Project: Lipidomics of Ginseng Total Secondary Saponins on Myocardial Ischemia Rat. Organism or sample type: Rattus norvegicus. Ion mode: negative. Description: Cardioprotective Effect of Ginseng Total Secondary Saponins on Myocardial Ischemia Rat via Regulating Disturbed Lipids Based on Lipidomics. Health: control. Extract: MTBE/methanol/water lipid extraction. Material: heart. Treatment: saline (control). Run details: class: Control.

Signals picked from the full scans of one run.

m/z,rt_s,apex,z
744.177,636,1.0e4,2
992.600,636,9.9e3,-
744.732,636,9.6e3,2
744.692,636,9.4e3,2
744.164,636,9.1e3,2
744.712,636,9.0e3,3
744.745,636,8.8e3,3
744.137,636,8.5e3,2
744.725,636,8.4e3,3
744.759,636,8.4e3,3
744.826,636,8.2e3,3
744.157,636,8.1e3,2
744.752,636,7.9e3,3
744.719,636,7.7e3,3
744.117,636,7.6e3,1
744.104,636,7.3e3,1
744.150,636,7.2e3,2
744.772,636,7.2e3,3
744.786,636,7.1e3,3
744.812,636,7.1e3,3
744.030,636,7.0e3,-
744.766,636,6.9e3,3
744.799,636,6.8e3,3
744.110,636,6.8e3,-
744.097,636,6.5e3,-
744.057,636,6.4e3,-
744.123,636,6.4e3,-
744.083,636,6.3e3,1
744.859,636,6.1e3,3
744.852,636,6.0e3,3
745.027,636,6.0e3,2
744.873,636,6.0e3,3
744.973,636,5.7e3,3
743.959,636,5.6e3,-
743.950,636,5.6e3,-
744.077,636,5.5e3,-
745.000,636,5.5e3,-
744.043,636,5.4e3,-
743.788,636,5.3e3,3
743.890,636,5.1e3,3
743.872,636,5.0e3,3
743.980,636,4.9e3,-
745.712,636,4.7e3,-
743.683,636,4.7e3,3
743.732,636,4.5e3,3
743.910,636,4.2e3,-
698.624,636,4.2e3,-
698.170,636,4.1e3,3
745.736,636,4.0e3,2
743.633,636,3.8e3,3
743.527,636,3.8e3,3
743.511,636,3.6e3,3
743.593,636,3.5e3,3
743.817,636,3.1e3,-
745.726,636,3.0e3,2
744.678,637,1.0e4,2
745.264,637,1.0e4,3
744.779,637,8.5e3,3
744.846,637,8.2e3,3
744.806,637,8.1e3,3
744.819,637,7.7e3,3
744.866,637,7.2e3,3
745.013,637,7.0e3,3
745.040,637,6.7e3,2
744.879,637,6.7e3,3
744.792,637,6.5e3,3
744.986,637,6.2e3,3
744.050,637,5.9e3,-
744.839,637,5.7e3,3
699.447,637,5.6e3,-
745.047,637,5.3e3,2
745.060,637,5.1e3,2
744.063,637,5.1e3,-
745.074,637,5.1e3,2
745.603,637,5.0e3,-
743.991,637,5.0e3,-
745.020,637,4.9e3,-
744.993,637,4.6e3,-
743.836,637,4.6e3,3
743.805,637,3.6e3,3
743.965,637,3.5e3,-
743.696,637,3.5e3,3
743.576,637,2.9e3,3
743.566,637,2.6e3,3
1052.698,638,8.3e3,-
897.490,641,1.1e4,1
972.510,642,7.0e3,-
554.314,642,5.4e3,-
805.410,642,3.6e3,-
713.434,642,2.8e3,-
790.428,643,8.9e3,1
904.574,643,8.8e3,1
774.433,643,5.7e3,-
413.279,643,4.7e3,-
736.479,643,4.1e3,-
925.486,643,3.3e3,-
853.545,643,1.8e3,-
740.537,643,1.7e3,-
740.519,643,1.5e3,-
713.513,643,1.1e3,-
949.670,644,1.4e4,1
610.418,644,9.1e3,-
435.290,644,8.8e3,-
677.497,644,7.0e3,-
471.350,644,5.0e3,-
461.249,644,4.2e3,-
728.428,644,3.5e3,-
923.264,644,2.3e3,3
924.422,644,2.3e3,-
924.403,644,2.2e3,-
1092.442,644,2.1e3,-
924.617,644,1.7e3,-
924.358,644,1.4e3,3
924.283,644,1.2e3,3
791.490,646,9.8e3,1
762.513,646,9.3e3,1
541.375,646,8.3e3,-
461.759,646,6.9e3,2
495.369,646,6.7e3,-
426.788,646,6.2e3,-
875.598,646,6.2e3,1
712.433,646,6.0e3,-
600.389,646,5.0e3,-
1017.706,646,3.8e3,-
807.418,646,2.6e3,-
923.707,646,2.1e3,-
602.387,646,1.8e3,-
923.768,646,1.7e3,-
923.808,646,1.7e3,2
945.431,646,1.7e3,-
923.193,646,1.6e3,2
715.437,646,1.5e3,-
923.242,646,1.3e3,-
923.089,646,1.2e3,1
923.076,646,1.0e3,-
627.409,647,5.9e3,-
1003.689,647,5.0e3,1
989.673,647,4.8e3,1
558.365,647,2.8e3,-
758.403,647,2.5e3,-
923.839,647,1.7e3,2
923.232,647,1.6e3,2
923.200,647,1.0e3,-
924.176,647,1.0e3,-
472.743,648,3.8e3,-
742.445,648,3.2e3,-
923.293,648,1.7e3,3
923.133,648,1.3e3,1
1029.451,649,3.4e3,-
923.959,649,1.4e3,-
923.928,649,1.4e3,-
961.462,650,8.2e3,-
1081.466,650,8.2e3,1
1149.452,650,3.0e3,-
1003.448,650,2.5e3,-
924.605,650,1.8e3,-
507.346,651,3.7e3,-
623.237,651,2.9e3,-
974.524,651,2.6e3,-
1008.484,651,2.3e3,-
931.492,651,2.1e3,-
924.062,651,1.3e3,-
1030.471,655,2.1e3,-
562.389,656,3.9e3,-
973.523,656,3.3e3,-
588.331,656,2.0e3,-
921.492,658,7.9e3,1
661.276,658,4.2e3,-
712.397,658,3.9e3,-
893.497,658,2.2e3,-
788.449,659,3.2e3,-
742.444,659,2.5e3,-
835.454,661,6.2e3,1
918.495,661,1.3e3,-
727.452,662,5.4e3,-
697.527,662,2.6e3,-
899.507,662,2.1e3,-
762.426,663,9.4e3,1
883.451,664,6.9e3,1
713.451,664,1.2e3,-
726.449,665,1.2e4,-
611.380,665,7.3e3,-
971.505,665,6.2e3,1
789.445,665,3.5e3,-
947.507,666,8.3e3,1
894.475,666,5.3e3,-
875.597,666,3.1e3,-
677.496,666,2.9e3,-
724.490,666,1.3e3,-
897.489,667,1.2e4,1
474.362,668,6.1e3,-
762.513,668,5.1e3,-
811.453,668,4.9e3,-
413.278,668,2.3e3,-
961.461,670,7.9e3,1
1081.464,670,7.6e3,-
951.536,670,4.5e3,-
859.449,670,3.7e3,-
923.830,670,2.0e3,-
461.759,671,1.1e4,2
477.325,671,5.0e3,-
736.480,671,4.2e3,-
973.521,671,3.3e3,-
923.780,671,2.3e3,-
924.176,671,1.5e3,-
600.389,672,5.7e3,-
989.673,672,4.9e3,1
924.544,672,3.0e3,-
763.516,672,2.6e3,-
853.554,672,2.5e3,-
923.747,672,2.4e3,-
923.071,672,1.9e3,3
924.243,672,1.3e3,3
627.408,673,9.9e3,1
918.494,673,5.6e3,1
426.788,673,5.5e3,-
826.537,673,4.9e3,1
905.577,673,4.2e3,-
924.333,673,2.2e3,-
924.315,673,1.9e3,-
923.451,674,1.4e4,1
949.502,674,4.7e3,-
1003.688,674,4.7e3,-
868.451,674,3.9e3,-
746.462,674,3.7e3,-
924.363,674,2.2e3,-
945.431,674,1.8e3,-
961.502,675,8.8e3,-
740.457,675,5.3e3,-
863.153,675,5.2e3,-
863.172,675,5.0e3,-
863.004,675,4.5e3,3
864.043,675,4.4e3,3
864.124,675,4.2e3,1
864.724,675,4.1e3,-
863.036,675,4.0e3,-
865.550,675,3.5e3,-
864.950,675,2.9e3,-
826.513,675,2.7e3,-
862.353,675,2.3e3,2
940.606,675,2.0e3,-
862.154,675,2.0e3,-
852.457,676,1.4e4,1
865.443,676,1.3e4,1
863.746,676,6.8e3,2
863.781,676,6.6e3,2
863.827,676,6.4e3,2
864.025,676,5.8e3,3
863.845,676,5.7e3,3
863.791,676,5.2e3,3
864.007,676,5.2e3,3
863.908,676,5.0e3,3
864.160,676,4.6e3,2
863.925,676,4.6e3,3
864.070,676,4.5e3,1
865.541,676,3.7e3,-
923.717,676,3.4e3,-
862.714,676,3.0e3,-
862.955,676,3.0e3,-
862.932,676,2.9e3,3
864.958,676,2.8e3,-
862.795,676,2.8e3,-
862.425,676,2.7e3,3
862.513,676,2.3e3,3
863.763,677,6.1e3,2
863.873,677,4.6e3,3
864.170,677,4.4e3,2
863.980,677,4.4e3,3
864.142,677,4.4e3,2
862.944,677,4.2e3,3
864.106,677,3.9e3,1
864.877,677,3.4e3,2
864.859,677,3.1e3,2
862.922,677,3.1e3,3
865.087,677,2.7e3,3
862.182,677,1.8e3,3
862.487,678,9.3e3,-
431.735,678,8.8e3,2
431.732,678,5.0e3,2
863.854,678,4.6e3,3
714.412,678,4.4e3,-
864.079,678,4.4e3,3
864.097,678,4.1e3,3
863.082,678,4.0e3,-
864.787,678,3.8e3,2
864.868,678,3.6e3,2
864.887,678,3.5e3,3
866.469,678,3.3e3,-
862.889,678,3.2e3,3
862.687,678,3.1e3,3
865.130,678,2.7e3,2
443.234,678,2.3e3,-
861.889,678,2.3e3,3
861.576,678,1.9e3,-
862.107,678,1.8e3,3
862.642,678,1.7e3,3
864.525,679,1.4e4,1
864.597,679,8.1e3,-
863.693,679,8.1e3,2
863.737,679,6.7e3,2
863.809,679,6.4e3,2
863.755,679,6.3e3,2
863.773,679,6.3e3,2
863.212,679,6.3e3,2
863.799,679,6.1e3,2
863.837,679,5.7e3,2
863.863,679,5.6e3,3
914.504,679,5.3e3,-
863.882,679,4.9e3,3
864.052,679,4.7e3,3
863.899,679,4.6e3,3
695.465,679,4.6e3,-
863.127,679,4.4e3,-
864.851,679,4.1e3,2
863.055,679,3.9e3,-
862.809,679,3.8e3,-
949.465,679,3.6e3,-
864.778,679,3.5e3,-
862.834,679,3.1e3,3
862.652,679,2.7e3,3
862.703,679,2.6e3,-
864.968,679,2.5e3,3
862.733,679,2.5e3,3
862.013,679,1.9e3,-
862.289,679,1.7e3,2
862.218,679,1.6e3,3
949.521,680,9.4e3,-
863.702,680,7.3e3,2
864.633,680,6.6e3,1
864.733,680,4.6e3,3
864.706,680,4.5e3,2
864.115,680,4.3e3,2
863.962,680,4.2e3,3
863.112,680,4.1e3,-
864.034,680,4.0e3,1
864.814,680,4.0e3,2
864.061,680,3.9e3,3
862.766,680,3.9e3,3
864.152,680,3.8e3,2
864.841,680,3.6e3,2
864.923,680,2.8e3,3
862.672,680,2.5e3,3
866.368,680,1.8e3,-
865.846,680,1.8e3,-
861.536,680,1.6e3,2
831.458,681,8.4e3,1
863.224,681,6.0e3,2
864.178,681,4.3e3,2
864.089,681,4.1e3,1
864.796,681,3.8e3,2
864.895,681,2.7e3,3
865.103,681,2.6e3,-
865.195,681,2.1e3,3
865.202,681,1.9e3,3
865.705,681,1.2e3,3
863.305,682,8.2e3,-
902.443,682,7.5e3,-
810.509,682,5.7e3,-
863.818,682,5.5e3,1
790.457,682,3.3e3,-
865.559,682,3.2e3,-
862.819,682,2.7e3,3
865.244,682,2.3e3,1
866.395,682,2.3e3,-
865.159,682,1.9e3,-
861.954,682,1.6e3,2
866.432,682,1.6e3,-
862.315,682,1.5e3,-
786.508,683,1.0e4,-
865.455,683,5.5e3,-
863.917,683,4.7e3,-
862.966,683,3.2e3,-
862.875,683,2.8e3,-
865.340,683,2.4e3,-
862.722,683,1.9e3,-
861.838,683,1.8e3,-
800.486,684,8.1e3,1
969.428,684,6.8e3,-
950.525,684,4.6e3,-
864.760,684,3.2e3,-
865.176,684,2.2e3,-
862.777,684,2.2e3,-
865.396,684,1.8e3,-
865.247,684,1.4e3,-
901.440,685,1.4e4,-
927.538,685,5.9e3,-
866.513,685,5.8e3,-
442.733,685,4.8e3,-
862.095,685,1.7e3,2
865.329,685,1.7e3,-
862.244,685,1.6e3,3
433.247,685,1.5e3,-
948.462,686,4.8e3,-
1022.446,686,4.5e3,-
873.472,686,1.7e3,-
955.460,687,5.0e3,-
491.341,687,4.1e3,-
970.448,687,2.3e3,-
736.480,687,2.2e3,-
937.521,688,5.9e3,1
